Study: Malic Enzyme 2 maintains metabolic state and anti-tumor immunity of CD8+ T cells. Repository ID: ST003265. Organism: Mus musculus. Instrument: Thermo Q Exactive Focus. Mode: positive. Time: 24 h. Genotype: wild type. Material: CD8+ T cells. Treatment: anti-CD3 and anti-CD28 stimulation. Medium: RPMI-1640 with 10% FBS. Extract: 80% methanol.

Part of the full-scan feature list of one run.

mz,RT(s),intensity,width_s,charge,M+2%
188.035,826,2.0e5,11,-,-
166.054,826,1.9e5,16,-,-
264.155,826,1.8e5,9,-,-
201.026,826,1.7e5,54,-,-
193.971,826,1.5e5,17,-,-
290.988,826,1.3e5,9,-,-
259.943,826,1.2e5,16,-,-
198.044,826,1.2e5,28,-,-
149.013,826,1.1e5,12,-,-
200.176,828,6.3e5,49,-,-
97.991,828,4.7e5,102,-,-
297.022,828,3.2e5,23,-,-
251.124,828,2.7e5,8,-,-
786.165,828,2.3e5,5,-,-
501.199,828,1.7e5,19,-,-
153.979,828,1.5e5,9,-,-
279.012,828,1.4e5,17,-,-
359.026,828,1.4e5,18,-,-
269.006,828,1.4e5,9,-,-
117.066,828,1.4e5,9,-,-
139.998,828,1.4e5,11,-,-
235.982,828,1.3e5,12,-,-
386.124,828,1.2e5,13,-,-
239.001,829,1.4e6,11,-,-
194.102,829,7.8e5,9,-,-
129.066,829,7.6e5,8,-,-
120.003,829,4.8e5,9,-,-
359.124,829,4.8e5,52,-,-
280.092,829,4.4e5,18,-,-
263.038,829,3.5e5,17,-,-
254.975,829,2.8e5,18,-,-
247.024,829,1.7e5,8,-,-
216.084,829,1.6e5,8,-,-
240.001,829,1.4e5,7,-,-
288.087,829,1.4e5,11,-,-
229.011,829,1.4e5,7,-,-
142.047,829,1.2e5,5,-,-
281.048,830,1.4e6,19,-,-
174.007,830,1.0e6,9,-,-
161.024,830,4.3e5,9,-,-
